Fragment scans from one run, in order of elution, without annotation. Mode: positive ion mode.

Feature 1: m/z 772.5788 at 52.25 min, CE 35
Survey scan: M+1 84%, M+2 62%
main peaks, >20% | 493.3859	521.4271	592.5639	593.5706
other peaks, <20% | 243.1898	312.9174	338.7198	339.4172	340.2792	409.0703	425.2728	453.5435	456.2395	474.1796	507.5771	519.5853	536.9375	542.7818	547.3116	554.5876	574.3780	575.4753	581.6110	591.6093	599.1036	654.8961	667.4340	675.4642	691.3916	705.0674	728.9434	737.0003	737.7593	745.7659	753.7094	754.6313

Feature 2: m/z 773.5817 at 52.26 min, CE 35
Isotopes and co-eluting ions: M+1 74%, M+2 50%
main peaks, >20% | 493.3165	494.4153	521.3492	522.4952
other peaks, <20% | 249.2961	253.1066	267.1324	309.3485	313.3170	438.1799	519.5500	532.4112	559.6451	574.5732	575.6456	576.5775	591.5030	592.5040	593.6011	594.5790	611.3957	643.3488	652.5435	737.5019	738.5062	755.5193	757.5270

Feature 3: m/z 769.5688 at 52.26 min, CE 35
main peaks, >20% | 390.2490	572.7337	589.5119	590.6283
other peaks, <20% | 234.0847	257.0856	268.0039	277.1829	327.3858	344.3687	420.3441	425.2335	472.4575	477.3257	486.4384	498.4908	504.8215	513.3599	514.4745	518.6093	519.5063	547.8289	560.3021	571.3585	612.4115	634.3882	668.3815	674.3649	688.2404	696.0992	704.6393	707.6597	711.9539	725.1467	750.3145	751.4963

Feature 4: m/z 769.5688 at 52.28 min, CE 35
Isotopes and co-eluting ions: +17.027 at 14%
main peaks, >20% | 573.5211	590.6812	591.5308	592.4852
other peaks, <20% | 309.3224	310.3006	337.2797	338.3456	339.2839	340.3289	493.3154	571.6665	572.5027	574.5737	589.5596	717.4988	734.4490	735.3072	736.2639	751.3474	752.1646	753.1761

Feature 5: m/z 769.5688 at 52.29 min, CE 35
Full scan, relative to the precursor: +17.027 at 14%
main peaks, >20% | 467.4348	572.5534	573.8370	590.1984	591.5671	608.2853	735.5237
other peaks, <20% | 232.1270	302.8763	337.3748	338.4075	385.7968	398.4189	417.7219	439.4510	469.3553	491.3051	492.5494	513.4432	533.3795	547.4555	549.4955	551.2653	571.3868	637.5738	649.4003	659.7432	671.4473	689.2511	710.6559	714.1998	724.4664	728.6530	734.7172	751.2194	752.4623

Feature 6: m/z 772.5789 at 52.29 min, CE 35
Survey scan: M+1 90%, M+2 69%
main peaks, >20% | 493.3266	521.4138	592.5363	593.5358
other peaks, <20% | 285.3478	338.3994	339.3161	365.3615	410.8547	419.1829	424.4760	425.4493	438.1421	439.2235	441.3427	452.2067	490.9246	493.9431	501.1318	520.0308	533.5488	547.7072	570.9805	574.6935	575.4681	586.6508	589.1406	591.8041	606.3019	609.8990	630.8326	655.1996	683.6073	712.5379	737.3882	755.0359

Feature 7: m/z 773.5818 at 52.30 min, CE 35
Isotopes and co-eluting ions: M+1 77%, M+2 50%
main peaks, >20% | 493.2753	494.4503	521.4426
other peaks, <20% | 267.1011	291.0298	508.7593	519.1712	522.4077	548.6383	572.0307	574.4092	575.6469	576.5792	592.4966	593.5508	594.5378	642.4053	715.6756	737.7765	738.5646	756.5267	757.3278

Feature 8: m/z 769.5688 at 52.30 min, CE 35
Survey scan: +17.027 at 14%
main peaks, >20% | 452.9656	571.0397	574.2659	589.9114	590.6172
other peaks, <20% | 280.9051	354.2469	379.1906	425.6553	442.2484	445.9076	471.5183	480.5544	481.3246	482.4982	486.8236	491.1627	519.3174	527.3898	531.4682	534.8416	554.2506	558.6246	597.0674	623.2215	629.4018	669.7583	671.0895	704.5388	723.2991	725.4897	731.9407	733.7570	734.5516	739.6525	751.6627

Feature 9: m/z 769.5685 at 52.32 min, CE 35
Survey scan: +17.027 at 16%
main peaks, >20% | 573.5292	590.4976	591.4694	592.4677
other peaks, <20% | 309.3316	310.3077	311.2947	337.2592	338.2764	339.3094	340.4164	571.5620	572.5303	574.4542	589.3983	734.1265	735.2873	736.3248	751.6056	752.3616	753.0939	754.1181

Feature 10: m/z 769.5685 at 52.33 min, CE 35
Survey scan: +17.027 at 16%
main peaks, >20% | 497.3358	519.7009	573.5795	590.6866	591.6324	623.5070	687.8680	739.3928	752.5366
other peaks, <20% | 247.2530	254.9900	310.3292	311.3098	339.3783	419.4163	451.3200	459.3358	461.5038	501.6055	507.4726	509.0204	517.0103	575.2730	579.3533	589.5745	595.6806	601.5349	624.2812	640.3740	689.1567	691.3502	707.3779	716.0023	726.0378	748.4796

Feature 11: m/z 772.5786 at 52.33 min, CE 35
main peaks, >20% | 493.3908	521.2932	593.6134
other peaks, <20% | 243.0146	271.0629	311.3348	313.2727	337.2845	338.7217	397.3829	410.0380	425.3576	439.4822	465.2622	475.3715	495.5445	500.4844	542.6144	547.4981	554.1861	556.3156	569.8910	573.4745	574.5972	575.8941	590.8878	591.5925	592.5005	598.3558	609.5536	632.6934	646.4861	661.3727	737.2178	754.5016	755.1019

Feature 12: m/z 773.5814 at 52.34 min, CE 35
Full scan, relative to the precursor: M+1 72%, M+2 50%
main peaks, >20% | 493.3425	494.4382	521.3759
other peaks, <20% | 243.0045	313.2436	522.5236	523.5965	576.6214	590.6644	592.7291	593.7978	594.6313	661.0641	755.4142	757.3533

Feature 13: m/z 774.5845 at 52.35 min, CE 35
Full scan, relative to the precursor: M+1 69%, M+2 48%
main peaks, >20% | 493.3828	494.3038	495.4216	521.3488	522.4377
other peaks, <20% | 269.0645	427.9597	496.3732	520.2829	523.4296	533.2627	536.5518	565.4600	575.9730	576.8141	577.5998	593.4650	594.5015	595.6943	612.6144	739.5342	742.3339	756.6385	757.5173	758.3582

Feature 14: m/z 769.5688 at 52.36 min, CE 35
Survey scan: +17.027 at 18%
main peaks, >20% | 573.5431	590.6360	591.5292	592.4850
other peaks, <20% | 311.2603	337.2220	338.3474	339.3700	340.2790	472.3068	493.5426	571.8159	572.6541	574.4569	588.7756	589.6152	734.4209	735.3508	736.2835	751.8059	753.1574	754.1495

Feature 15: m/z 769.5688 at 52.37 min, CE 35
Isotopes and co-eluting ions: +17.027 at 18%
main peaks, >20% | 309.9972	503.5208	570.2082	572.5573	573.4098	590.6302	591.4709	645.2536	734.9808	748.8312	752.6030
other peaks, <20% | 270.8322	439.1376	459.6808	461.4814	484.0699	487.3390	495.6735	497.0398	498.3691	549.2037	571.4371	579.0005	588.6578	629.6378	634.5700	669.3261	680.6596	685.8290	688.7542	710.9286	754.4930

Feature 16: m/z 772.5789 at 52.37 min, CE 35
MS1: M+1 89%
main peaks, >20% | 493.3201	521.4461	592.4901	593.4778
other peaks, <20% | 268.1698	309.2977	313.2741	321.3488	338.3651	339.0906	343.0413	371.2430	425.1539	441.1771	445.0222	495.5988	518.7203	519.4454	547.4930	549.3747	553.0693	573.3041	574.5526	575.6761	591.3953	597.5235	616.3218	663.8846	690.7337	692.6863	719.5291	726.6410	737.1094	737.7363	754.1237	755.1323

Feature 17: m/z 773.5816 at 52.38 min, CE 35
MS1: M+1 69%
main peaks, >20% | 493.2739	494.4758	521.3472
other peaks, <20% | 267.1056	311.3447	313.3491	341.3906	519.4239	522.4639	572.0670	590.2162	592.3913	593.4992	594.4667	622.6758	713.9786	727.0964	738.5726	753.7516	754.7849	755.9451	757.6119

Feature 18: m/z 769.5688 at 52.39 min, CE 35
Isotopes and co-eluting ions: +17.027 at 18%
main peaks, >20% | 263.1756	428.3329	489.3957	518.5007	569.0629	572.7183	574.6353	589.6325	590.4155	624.9429	646.5703	665.4950	688.5282	738.5853
other peaks, <20% | 226.1882	303.2135	349.4319	399.3869	411.1854	416.4305	501.8990	517.7791	549.0446	576.2551	581.6026	600.6048	681.6339	706.0931	708.7007	709.8759	716.6318	751.7530

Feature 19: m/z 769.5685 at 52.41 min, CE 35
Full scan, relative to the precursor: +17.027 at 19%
main peaks, >20% | 573.5853	589.6994	590.5545	591.5075	592.4914
other peaks, <20% | 309.3430	311.3774	337.3057	338.3676	339.3838	340.3785	493.3680	571.5836	572.5899	574.5197	734.5045	735.4152	736.5198	750.4937	751.8569	753.0851	754.2427

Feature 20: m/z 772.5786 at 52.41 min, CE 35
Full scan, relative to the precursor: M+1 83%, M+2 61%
main peaks, >20% | 493.3531	521.4181	593.5364
other peaks, <20% | 279.2983	309.3319	310.2710	338.7958	341.1720	343.3803	396.3267	439.0648	447.5148	453.6782	473.4819	477.8208	495.4940	509.5134	522.3044	543.5499	547.3529	556.7681	573.7105	574.4904	575.6331	586.2952	590.7474	592.4694	600.0671	611.8223	647.8350	663.2839	732.6425	736.7310	737.5123	754.1959	755.1582

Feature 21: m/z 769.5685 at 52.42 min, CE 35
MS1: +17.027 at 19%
main peaks, >20% | 471.2347	487.4596	573.1022	589.4922	590.4940	591.7366	752.2391
other peaks, <20% | 281.2399	287.0649	291.3238	311.3279	363.3675	378.2838	397.4102	399.0484	453.3132	465.1503	486.7208	497.6042	500.2570	515.4094	551.7713	565.5528	573.7372	614.7346	624.4446	643.3246	647.0270	651.0098	670.5023	687.4754	702.4289	711.3773	721.7063	726.0854	735.3643

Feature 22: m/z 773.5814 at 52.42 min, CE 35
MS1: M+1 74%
main peaks, >20% | 493.2959	494.3564	521.3743
other peaks, <20% | 309.0802	510.6093	519.3870	522.4439	575.5593	576.6199	593.4528	594.5101	616.4586	720.2245	738.2875	755.8635	757.2271	757.8351

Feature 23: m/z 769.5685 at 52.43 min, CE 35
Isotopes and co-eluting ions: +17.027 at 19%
main peaks, >20% | 338.3587	386.1802	484.4895	491.4763	495.5011	518.2474	533.4067	566.3413	589.1353	590.4720	607.3973	668.4840	670.1712	724.1159	750.8422	752.2028
other peaks, <20% | 229.2502	515.4086

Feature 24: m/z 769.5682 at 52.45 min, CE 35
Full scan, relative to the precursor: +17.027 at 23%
main peaks, >20% | 573.5840	589.6936	590.6334	591.5715	592.4943
other peaks, <20% | 309.3618	311.2711	336.7459	337.3676	338.3329	339.3235	493.5031	571.5016	572.4810	574.4866	588.8922	717.4091	718.5242	734.2896	735.3981	736.3181	751.9849	753.2610	754.3145

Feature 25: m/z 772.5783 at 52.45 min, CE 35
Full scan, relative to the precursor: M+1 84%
main peaks, >20% | 493.3636	521.4899	592.6995	593.5753
other peaks, <20% | 238.0816	263.2906	267.2826	309.1810	331.2521	336.9014	338.2721	340.2077	355.4191	411.3176	468.5251	501.2224	531.2628	547.2420	556.9358	574.5239	575.6088	579.6726	581.3692	589.5217	591.7726	596.0752	611.7187	646.3077	699.1937	709.2884	710.8310	719.5688	728.7072	737.8278	753.8314	755.5263

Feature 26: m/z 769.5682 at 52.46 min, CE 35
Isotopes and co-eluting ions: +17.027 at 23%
main peaks, >20% | 319.1309	380.2604	392.2642	565.7427	572.1304	573.5552	589.4962	590.7745	591.7057	628.4294	649.3780	681.3710	750.9236	752.6267
other peaks, <20% | 251.2209	261.1770	331.1606	353.2599	406.2230	424.2987	438.3917	458.3069	467.1322	470.3315	492.3480	507.6923	557.1714	559.4227	572.7667	584.1937	587.5731	606.9089	626.5701	671.8183	734.7048	749.6076

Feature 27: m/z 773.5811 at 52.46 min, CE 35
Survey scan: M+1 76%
main peaks, >20% | 493.3387	494.3930	521.2894
other peaks, <20% | 244.2049	266.7883	340.3705	393.3987	522.4793	528.4542	536.9830	547.3248	575.3035	576.4692	593.7573	594.7132	738.0234	755.4456	756.4886	757.4908

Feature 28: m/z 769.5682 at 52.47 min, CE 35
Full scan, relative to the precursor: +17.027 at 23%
main peaks, >20% | 403.0541	589.5536	590.4634	656.8398	687.7982	711.0103	751.5984
other peaks, <20% | 261.7639	329.7186	335.0120	337.2680	379.3740	401.2764	424.9794	478.0157	488.7144	489.5746	501.8607	513.1029	519.2253	595.3627	599.7224	702.4850	725.3019	727.2925	752.2427	754.7209	765.7462

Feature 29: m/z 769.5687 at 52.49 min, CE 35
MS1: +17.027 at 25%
main peaks, >20% | 573.4912	590.4894	591.4801	592.5182
other peaks, <20% | 309.2922	310.3015	311.3410	337.2734	338.2497	339.3871	493.4365	571.5272	572.5406	574.6164	589.5174	734.4334	735.4221	736.2341	752.2749	753.1791

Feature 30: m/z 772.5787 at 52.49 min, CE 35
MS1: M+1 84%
main peaks, >20% | 493.3246	521.3262
other peaks, <20% | 313.3354	316.8999	331.0330	341.2790	363.2418	376.3306	382.3506	395.4184	435.2849	438.2106	453.2286	455.6640	481.4559	485.8349	494.1968	502.7658	504.8914	523.5351	536.7947	547.7026	565.3145	568.6423	574.5571	575.5821	591.3968	592.3735	593.4276	643.7728	712.6811	717.7447	737.4630	740.9390	753.8610	754.7634

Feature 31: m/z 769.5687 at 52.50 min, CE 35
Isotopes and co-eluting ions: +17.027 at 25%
main peaks, >20% | 573.4379	590.4299	591.5876	752.6134
other peaks, <20% | 263.0933	273.2043	311.2353	342.3452	354.3362	367.3319	392.9256	413.0249	420.9714	426.8785	455.4873	463.4897	476.3941	491.2781	514.1437	517.3219	524.7619	572.6428	649.3154	666.5322	668.7988	671.4185	677.7004	703.8441	707.3398	710.5166	717.4655	720.5701	739.2337	751.3835	754.5176

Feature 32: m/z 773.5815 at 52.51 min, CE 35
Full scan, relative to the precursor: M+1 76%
main peaks, >20% | 493.3298	494.3528	521.3412
other peaks, <20% | 242.1376	269.2082	311.3191	338.0141	339.2596	495.2214	519.2141	522.4434	548.6222	575.2134	576.4586	592.7527	593.6281	594.5394	738.4150	751.1620	756.4186	757.4370

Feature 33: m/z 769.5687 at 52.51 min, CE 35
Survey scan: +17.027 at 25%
main peaks, >20% | 428.8050	589.4605	590.6185	648.2529	751.6531	752.6194
other peaks, <20% | 309.2692	314.0941	419.3326	439.4229	485.7775	494.1309	510.7019	548.4898	572.6800	594.1329	692.3298	723.2708	755.8669

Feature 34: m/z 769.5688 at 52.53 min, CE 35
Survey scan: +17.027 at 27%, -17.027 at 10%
main peaks, >20% | 573.5240	589.4854	590.6484	591.4994	592.4838
other peaks, <20% | 309.3746	310.2844	311.3115	337.2827	338.3298	339.3056	340.3865	493.4353	571.5709	572.5433	574.4750	717.4167	734.2963	735.2792	736.4324	752.2808	753.1689	754.1028

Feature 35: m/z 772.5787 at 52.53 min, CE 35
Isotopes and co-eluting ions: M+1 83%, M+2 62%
main peaks, >20% | 493.2957	521.2766	593.5106
other peaks, <20% | 278.3452	309.3077	313.2855	338.3920	340.2627	353.3089	375.0470	423.3032	428.8136	457.5525	466.4133	505.6676	508.4601	547.6467	554.7206	565.2653	571.4051	573.6755	574.5261	575.6364	591.5483	592.8045	594.1371	600.6755	645.4866	649.4626	667.2205	709.0552	713.6594	726.1315	727.1804	737.2791	754.5155

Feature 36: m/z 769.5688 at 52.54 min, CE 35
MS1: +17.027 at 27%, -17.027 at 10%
main peaks, >20% | 414.1739	573.7025	589.4157	590.9048	591.5877	753.6284
other peaks, <20% | 244.9822	319.3916	339.3022	352.8646	365.2910	405.2338	427.3547	437.5024	457.5448	482.7500	503.7230	515.4752	520.3273	551.8751	607.8744	653.3187	660.9269	673.0546	685.7915	707.4676	721.6135	726.2209

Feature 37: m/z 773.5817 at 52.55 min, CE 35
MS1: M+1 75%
main peaks, >20% | 493.3358	494.2930	521.4096
other peaks, <20% | 281.0012	310.9891	312.7217	519.2815	522.4609	529.4738	575.7154	590.6876	592.5458	593.4772	594.4982	612.3458	681.6895	727.8912	755.2361	757.3643

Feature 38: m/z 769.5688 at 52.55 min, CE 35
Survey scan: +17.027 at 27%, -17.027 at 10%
main peaks, >20% | 292.3571	344.2916	392.3106	402.7463	416.6636	432.1985	439.0726	458.4561	484.4115	492.7261	502.3345	503.4077	529.5267	550.3419	573.8853	589.3036	590.5057	596.8871	598.8569	639.6520	648.9582	653.3967	656.2541	668.0342	669.9557	681.5709	751.6871
other peaks, <20% | 679.4027	688.3099	723.4296

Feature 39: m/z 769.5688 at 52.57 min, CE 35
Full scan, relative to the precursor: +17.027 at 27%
main peaks, >20% | 573.5336	590.5021	591.4498	592.4791
other peaks, <20% | 309.2924	310.3152	311.2488	312.2647	337.2415	338.2982	339.3452	340.4200	479.6997	493.5090	571.4827	572.4937	574.5923	589.4913	593.4973	717.3640	734.4102	735.2944	736.2571	752.4113	753.2817	754.2698

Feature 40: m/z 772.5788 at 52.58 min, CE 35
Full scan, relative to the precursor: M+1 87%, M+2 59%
main peaks, >20% | 493.4875	521.3382	593.5978
other peaks, <20% | 283.0445	309.1631	313.3091	327.3874	330.6992	337.2461	339.3727	341.3994	358.6550	369.1670	371.1262	425.3397	465.4547	483.4812	489.1979	492.8605	495.5802	516.5112	547.4431	563.7394	565.2549	574.0096	574.6782	575.5697	581.9147	588.1067	591.4737	592.6001	594.7129	627.1961	676.6299	709.5732	754.5879

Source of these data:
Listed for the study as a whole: Physcomitrium patens, blank sample
Instrument: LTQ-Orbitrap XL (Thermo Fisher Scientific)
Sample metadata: strain: Gransden; tissue: gametophore; treatment: 18O treatment; organism: Physcomitrium patens
Data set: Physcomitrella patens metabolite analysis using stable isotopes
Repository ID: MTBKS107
